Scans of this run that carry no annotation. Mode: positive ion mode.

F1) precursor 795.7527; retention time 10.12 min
M/Z | rel. int.
--- | ---
197.081 | 5
313.274 | 6
496.445 | 7
521.457 | 45
522.460 | 85
523.474 | 53
524.476 | 100
536.475 | 10
538.492 | 7
549.489 | 26
550.491 | 61
551.500 | 22
552.506 | 47
578.522 | 7

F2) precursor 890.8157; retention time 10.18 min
M/Z | rel. int.
--- | ---
88.113 | 13
100.114 | 3
545.495 | 4
551.515 | 1
575.502 | 4
577.518 | 1
579.534 | 4
599.510 | 3
601.512 | 1
759.568 | 2
789.609 | 2
872.759 | 2
888.025 | 1
890.811 | 100

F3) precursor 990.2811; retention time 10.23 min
M/Z | rel. int.
--- | ---
223.065 | 37
281.046 | 32
341.026 | 45
355.070 | 100
371.118 | 39
372.097 | 26
429.082 | 61
445.124 | 83
446.128 | 33
905.754 | 57
929.719 | 33
973.781 | 76
973.810 | 25
990.283 | 66

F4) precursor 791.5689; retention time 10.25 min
M/Z | rel. int.
--- | ---
164.006 | 8
184.076 | 28
606.550 | 26
649.531 | 8
650.518 | 100
732.489 | 9
747.492 | 5
748.493 | 8
748.506 | 5

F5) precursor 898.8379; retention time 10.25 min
M/Z | rel. int.
--- | ---
313.272 | 6
551.503 | 29
552.506 | 63
553.509 | 55
575.503 | 29
577.518 | 8
599.502 | 70
601.517 | 100
603.533 | 15
623.503 | 7
624.505 | 25
625.513 | 57
863.744 | 9
881.755 | 73

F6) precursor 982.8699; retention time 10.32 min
M/Z | rel. int.
--- | ---
100.112 | 4
102.129 | 21
635.538 | 35
636.542 | 97
637.547 | 100
652.587 | 10
653.599 | 7
654.628 | 8
696.494 | 4
697.516 | 7
965.780 | 42
979.710 | 7

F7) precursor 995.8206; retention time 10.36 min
M/Z | rel. int.
--- | ---
88.114 | 100
89.118 | 13
623.512 | 6
624.509 | 6
625.520 | 8
837.736 | 7
853.723 | 20
935.680 | 12
935.715 | 14
978.709 | 7

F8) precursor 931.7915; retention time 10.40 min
M/Z | rel. int.
--- | ---
100.113 | 3
197.078 | 10
287.237 | 3
585.521 | 59
586.525 | 100
588.537 | 3
609.519 | 41
610.525 | 80
647.500 | 4
648.501 | 5
671.500 | 6
672.506 | 12
674.516 | 3
914.759 | 46

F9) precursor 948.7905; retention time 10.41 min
M/Z | rel. int.
--- | ---
149.134 | 1
197.080 | 10
203.181 | 1
237.112 | 1
341.304 | 2
603.530 | 14
627.528 | 5
647.506 | 4
649.516 | 1
651.534 | 3
659.495 | 1
913.735 | 1
931.753 | 16
948.792 | 100

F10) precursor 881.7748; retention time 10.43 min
M/Z | rel. int.
--- | ---
311.239 | 5
312.239 | 3
535.508 | 67
536.512 | 100
581.488 | 3
582.495 | 7
609.522 | 8
610.525 | 27
621.481 | 3
622.487 | 9
624.509 | 5
650.523 | 3
864.750 | 35
878.927 | 3

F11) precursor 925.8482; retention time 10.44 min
M/Z | rel. int.
--- | ---
577.517 | 16
578.520 | 26
579.532 | 60
580.535 | 100
603.531 | 29
604.533 | 53
606.553 | 13
623.498 | 23
624.504 | 48
626.517 | 10
628.534 | 15
651.530 | 13
652.534 | 35
908.773 | 47

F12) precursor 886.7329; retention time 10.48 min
M/Z | rel. int.
--- | ---
262.252 | 20
264.268 | 4
280.266 | 2
518.492 | 3
546.522 | 4
565.520 | 8
602.587 | 23
604.599 | 9
612.608 | 8
613.521 | 2
630.616 | 100
632.634 | 4
868.847 | 4
869.759 | 3

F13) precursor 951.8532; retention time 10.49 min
M/Z | rel. int.
--- | ---
311.236 | 7
604.532 | 6
605.547 | 62
606.551 | 100
623.498 | 6
624.503 | 10
630.553 | 5
649.515 | 10
650.518 | 24
651.530 | 8
652.534 | 18
677.547 | 4
678.550 | 12
934.790 | 29

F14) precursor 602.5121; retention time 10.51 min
M/Z | rel. int.
--- | ---
88.114 | 100
89.060 | 5
97.099 | 11
245.224 | 2
250.248 | 15
262.255 | 88
280.265 | 5
340.355 | 6
385.317 | 13
417.259 | 3
440.381 | 10
525.221 | 11
584.505 | 4
584.580 | 31

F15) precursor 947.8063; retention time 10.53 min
M/Z | rel. int.
--- | ---
88.114 | 100
89.118 | 11
552.499 | 7
577.529 | 14
578.510 | 9
578.533 | 6
601.575 | 14
602.556 | 9
816.694 | 11
887.583 | 6
889.766 | 6
912.915 | 6
930.803 | 17
938.739 | 16

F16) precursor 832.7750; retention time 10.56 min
M/Z | rel. int.
--- | ---
184.073 | 9
509.489 | 7
533.481 | 3
535.506 | 21
537.520 | 21
547.472 | 4
559.507 | 65
561.522 | 20
563.537 | 16
573.486 | 11
575.491 | 4
587.539 | 18
815.747 | 22
832.766 | 100

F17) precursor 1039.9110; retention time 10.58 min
M/Z | rel. int.
--- | ---
184.074 | 12
783.669 | 4
797.686 | 1
881.762 | 12
957.774 | 5
957.863 | 1
986.756 | 1
986.770 | 1
1004.759 | 1
1021.936 | 1
1021.974 | 1
1039.910 | 100

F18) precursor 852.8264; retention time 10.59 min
M/Z | rel. int.
--- | ---
549.490 | 2
550.489 | 7
551.501 | 26
552.507 | 50
553.510 | 55
565.517 | 2
577.518 | 24
578.523 | 80
579.526 | 100
580.537 | 9
581.542 | 10
606.556 | 2
607.562 | 3
835.761 | 3

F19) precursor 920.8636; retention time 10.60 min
M/Z | rel. int.
--- | ---
88.114 | 12
311.240 | 1
551.506 | 1
575.537 | 13
576.506 | 1
623.497 | 1
623.529 | 2
647.490 | 2
649.517 | 2
835.666 | 1
902.904 | 1
903.741 | 1
903.767 | 3
920.857 | 100

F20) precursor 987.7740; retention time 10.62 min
M/Z | rel. int.
--- | ---
102.128 | 28
103.130 | 3
639.564 | 5
640.576 | 12
641.575 | 10
642.566 | 6
642.597 | 4
728.556 | 3
881.761 | 6
905.708 | 3
970.788 | 4
970.817 | 4
970.863 | 5
987.770 | 100

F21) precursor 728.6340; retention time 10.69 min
M/Z | rel. int.
--- | ---
149.133 | 2
175.150 | 3
287.276 | 5
301.290 | 18
313.289 | 5
329.249 | 4
337.277 | 2
383.367 | 100
392.297 | 3
455.340 | 2
565.517 | 2
587.531 | 3
711.601 | 15
728.634 | 43

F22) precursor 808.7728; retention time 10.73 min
M/Z | rel. int.
--- | ---
184.073 | 36
185.075 | 5
509.492 | 20
521.451 | 7
535.506 | 100
537.522 | 48
549.489 | 20
563.540 | 40
565.553 | 14
625.515 | 7
748.552 | 8
749.511 | 8
791.743 | 15
808.770 | 58

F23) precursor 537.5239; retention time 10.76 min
M/Z | rel. int.
--- | ---
57.073 | 1
71.088 | 1
85.103 | 1
88.112 | 1
239.237 | 1
282.056 | 2
450.261 | 1
537.519 | 100

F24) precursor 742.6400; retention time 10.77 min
M/Z | rel. int.
--- | ---
184.073 | 6
189.159 | 2
203.182 | 3
315.302 | 2
341.301 | 2
369.351 | 3
397.380 | 100
421.275 | 2
599.500 | 5
601.515 | 66
627.533 | 25
683.504 | 2
707.506 | 3
725.516 | 7

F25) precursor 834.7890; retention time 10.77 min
M/Z | rel. int.
--- | ---
184.073 | 12
535.509 | 5
537.522 | 61
547.473 | 6
551.510 | 2
561.522 | 100
563.537 | 36
565.557 | 5
575.501 | 19
577.519 | 4
589.557 | 7
591.567 | 4
817.764 | 9
834.785 | 72

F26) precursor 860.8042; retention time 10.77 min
M/Z | rel. int.
--- | ---
537.521 | 16
559.506 | 2
561.522 | 29
563.539 | 63
565.553 | 4
575.501 | 14
577.519 | 3
587.537 | 100
589.552 | 8
601.514 | 14
603.531 | 3
615.560 | 2
843.776 | 25
860.800 | 84

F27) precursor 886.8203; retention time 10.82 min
M/Z | rel. int.
--- | ---
537.522 | 15
561.524 | 6
563.538 | 20
565.555 | 3
587.534 | 19
589.554 | 44
591.570 | 6
599.501 | 6
601.512 | 6
613.552 | 33
627.530 | 10
629.546 | 3
869.794 | 33
886.814 | 100

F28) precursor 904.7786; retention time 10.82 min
M/Z | rel. int.
--- | ---
263.237 | 3
341.304 | 1
551.504 | 2
575.502 | 38
577.517 | 9
579.533 | 10
603.532 | 100
605.548 | 71
607.564 | 68
631.564 | 48
633.579 | 5
869.794 | 1
887.804 | 5
901.937 | 2

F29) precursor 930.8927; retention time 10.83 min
M/Z | rel. int.
--- | ---
575.502 | 16
577.517 | 8
601.517 | 58
603.534 | 49
605.548 | 23
607.564 | 3
629.549 | 59
631.565 | 100
633.581 | 84
657.581 | 23
659.595 | 6
895.807 | 3
913.819 | 22
927.876 | 3

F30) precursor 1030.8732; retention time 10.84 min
M/Z | rel. int.
--- | ---
647.502 | 3
683.587 | 2
685.614 | 17
707.600 | 3
733.635 | 2
735.625 | 3
872.789 | 2
872.804 | 2
935.535 | 5
970.781 | 2
1013.823 | 3
1013.855 | 6
1013.897 | 3
1030.867 | 100

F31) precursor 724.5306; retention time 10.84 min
M/Z | rel. int.
--- | ---
117.072 | 1
203.177 | 2
266.282 | 4
269.220 | 3
361.271 | 30
364.255 | 17
484.282 | 2
484.301 | 3
583.500 | 7
583.530 | 2
664.452 | 4
665.475 | 4
706.515 | 3
724.524 | 100

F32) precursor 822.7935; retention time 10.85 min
M/Z | rel. int.
--- | ---
184.073 | 36
523.474 | 12
523.506 | 17
535.472 | 13
549.523 | 99
551.535 | 59
563.540 | 47
565.557 | 48
577.529 | 26
577.562 | 13
579.567 | 15
735.569 | 100
763.624 | 13
805.743 | 10

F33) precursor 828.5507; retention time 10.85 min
M/Z | rel. int.
--- | ---
184.073 | 1
429.119 | 1
600.506 | 1
623.490 | 1
623.515 | 1
628.545 | 1
645.481 | 14
741.542 | 1
769.474 | 13
825.899 | 1
828.547 | 100

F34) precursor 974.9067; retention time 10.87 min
M/Z | rel. int.
--- | ---
88.113 | 5
100.113 | 1
603.533 | 1
629.583 | 3
872.757 | 3
872.781 | 3
873.693 | 2
873.766 | 2
873.813 | 1
889.740 | 1
916.764 | 2
956.931 | 4
957.816 | 1
974.904 | 100

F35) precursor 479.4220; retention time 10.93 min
M/Z | rel. int.
--- | ---
88.114 | 100
89.117 | 23

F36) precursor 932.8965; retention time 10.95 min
M/Z | rel. int.
--- | ---
88.113 | 6
549.483 | 5
575.500 | 13
577.518 | 31
603.530 | 49
605.547 | 51
607.564 | 6
631.565 | 56
633.580 | 100
635.596 | 29
659.594 | 58
661.612 | 15
687.624 | 4
915.836 | 9

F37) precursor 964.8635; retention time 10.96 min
M/Z | rel. int.
--- | ---
591.571 | 2
609.514 | 1
611.538 | 3
615.565 | 1
617.584 | 25
618.595 | 1
619.599 | 18
637.553 | 2
639.568 | 5
667.602 | 4
677.545 | 3
705.572 | 2
947.840 | 20
964.854 | 100

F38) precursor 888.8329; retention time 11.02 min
M/Z | rel. int.
--- | ---
537.524 | 3
561.522 | 7
563.544 | 4
565.557 | 39
587.541 | 12
589.558 | 24
591.573 | 29
593.591 | 8
601.517 | 20
603.539 | 7
615.569 | 67
617.585 | 8
871.805 | 27
888.832 | 100

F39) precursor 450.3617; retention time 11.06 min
M/Z | rel. int.
--- | ---
59.064 | 86
60.068 | 4
60.082 | 18
88.113 | 100
102.130 | 26
127.088 | 6
149.021 | 19
203.049 | 14
223.123 | 8
321.177 | 5
349.187 | 28
363.253 | 10
365.104 | 44
433.207 | 37

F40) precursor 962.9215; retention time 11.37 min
M/Z | rel. int.
--- | ---
549.479 | 13
576.503 | 18
577.516 | 67
633.583 | 15
661.615 | 28
663.625 | 100
664.637 | 19
665.633 | 29
675.630 | 20
677.644 | 18
689.641 | 87
690.647 | 44
691.653 | 96
703.659 | 16

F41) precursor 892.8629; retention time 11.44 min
M/Z | rel. int.
--- | ---
563.539 | 31
565.559 | 9
577.517 | 8
591.570 | 18
593.584 | 68
605.550 | 6
607.569 | 8
619.603 | 100
621.622 | 10
633.578 | 6
647.638 | 5
827.661 | 4
875.847 | 19
892.862 | 97

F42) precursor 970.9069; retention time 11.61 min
M/Z | rel. int.
--- | ---
184.076 | 2
593.254 | 1
613.561 | 9
621.617 | 41
641.582 | 9
669.617 | 3
683.588 | 2
697.654 | 2
711.630 | 5
845.545 | 2
905.652 | 1
953.890 | 20
967.785 | 1
970.900 | 100

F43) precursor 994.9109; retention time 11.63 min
M/Z | rel. int.
--- | ---
293.227 | 1
311.238 | 2
609.524 | 9
637.556 | 2
649.650 | 57
707.596 | 1
735.629 | 5
737.648 | 1
977.892 | 10
994.903 | 100

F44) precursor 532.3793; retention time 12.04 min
M/Z | rel. int.
--- | ---
55.022 | 4
88.112 | 2
89.007 | 2
115.021 | 3
143.016 | 23
161.026 | 2
277.214 | 2
329.213 | 31
347.225 | 3
403.230 | 5
513.770 | 2
515.362 | 12
515.414 | 100
532.385 | 43

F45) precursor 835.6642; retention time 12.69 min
M/Z | rel. int.
--- | ---
184.073 | 7
185.076 | 1
650.518 | 1
652.600 | 11
734.571 | 3
748.523 | 2
776.594 | 19
835.657 | 100

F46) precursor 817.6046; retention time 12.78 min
M/Z | rel. int.
--- | ---
184.073 | 12
185.077 | 2
186.079 | 1
600.504 | 1
632.576 | 1
757.524 | 1
757.562 | 1
758.502 | 1
758.542 | 1
759.570 | 4
799.692 | 1
817.608 | 100

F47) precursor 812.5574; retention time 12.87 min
M/Z | rel. int.
--- | ---
184.073 | 35
185.077 | 3
197.081 | 18
203.180 | 2
341.304 | 9
627.534 | 100
629.516 | 2
671.500 | 9
725.530 | 2
753.510 | 2
769.471 | 6
777.612 | 2
795.626 | 16
809.934 | 3

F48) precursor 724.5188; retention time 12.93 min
M/Z | rel. int.
--- | ---
203.180 | 2
269.222 | 2
334.192 | 2
361.273 | 22
364.260 | 13
484.278 | 2
541.484 | 2
583.505 | 8
626.514 | 2
664.452 | 7
665.461 | 3
681.487 | 2
707.491 | 2
724.526 | 100

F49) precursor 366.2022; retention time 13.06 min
M/Z | rel. int.
--- | ---
88.114 | 41
102.130 | 1
181.060 | 1
201.046 | 11
223.108 | 2
263.016 | 1
279.093 | 100
282.177 | 2
283.179 | 1
296.912 | 2
314.922 | 2
331.954 | 2
349.292 | 1
366.200 | 30

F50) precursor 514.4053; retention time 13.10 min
M/Z | rel. int.
--- | ---
88.113 | 100
102.131 | 2
116.143 | 3
329.211 | 6
413.267 | 97

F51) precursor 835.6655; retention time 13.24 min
M/Z | rel. int.
--- | ---
184.073 | 9
185.074 | 1
207.997 | 1
650.514 | 1
652.598 | 13
734.568 | 2
748.518 | 2
776.591 | 21
832.991 | 1
835.660 | 100

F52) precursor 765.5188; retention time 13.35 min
M/Z | rel. int.
--- | ---
102.128 | 10
184.074 | 5
580.535 | 5
623.503 | 9
624.507 | 100
650.517 | 3
763.118 | 2

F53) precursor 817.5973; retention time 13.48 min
M/Z | rel. int.
--- | ---
184.073 | 12
185.076 | 2
186.077 | 1
600.513 | 1
757.550 | 1
758.582 | 1
759.573 | 4
799.694 | 1
814.995 | 1
817.609 | 100

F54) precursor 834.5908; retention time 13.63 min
M/Z | rel. int.
--- | ---
184.073 | 11
207.999 | 1
627.531 | 1
649.520 | 2
651.526 | 1
747.489 | 1
775.530 | 1
834.597 | 100

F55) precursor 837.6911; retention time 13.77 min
M/Z | rel. int.
--- | ---
184.073 | 5
651.534 | 3
652.536 | 25
654.613 | 57
750.545 | 3
778.606 | 100
835.010 | 3

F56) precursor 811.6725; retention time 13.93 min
M/Z | rel. int.
--- | ---
184.073 | 100
185.076 | 9
626.520 | 14
628.531 | 10
628.594 | 5
667.492 | 7
724.524 | 10
726.555 | 18
752.525 | 11
752.564 | 5
752.597 | 6
793.644 | 5

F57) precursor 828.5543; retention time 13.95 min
M/Z | rel. int.
--- | ---
623.502 | 2
645.484 | 14
769.477 | 15
825.887 | 1
828.549 | 100

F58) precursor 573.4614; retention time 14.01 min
M/Z | rel. int.
--- | ---
59.063 | 19
88.113 | 3
414.266 | 1
415.270 | 4
453.179 | 5
556.268 | 4
556.417 | 5
573.464 | 100

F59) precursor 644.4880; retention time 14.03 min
M/Z | rel. int.
--- | ---
89.061 | 1
133.088 | 3
221.139 | 1
385.273 | 1
459.279 | 15
459.310 | 1
486.865 | 1
506.210 | 1
584.237 | 2
585.312 | 3
627.432 | 2
627.471 | 5
642.458 | 1
644.491 | 100

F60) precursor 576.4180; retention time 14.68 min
M/Z | rel. int.
--- | ---
88.114 | 1
89.059 | 1
102.128 | 5
133.086 | 2
186.160 | 1
233.189 | 1
277.215 | 6
414.275 | 1
447.256 | 3
459.255 | 1
518.312 | 1
559.381 | 17
576.411 | 100

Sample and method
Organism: Mus musculus
Sample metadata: genotype: db/db; enos background: +/+; health: diabetic; material: kidney
Project: Metabolomics Workbench ST000672 - GNPS - Diabetic Microvascular Plasma/Tissue Comparison (part II)
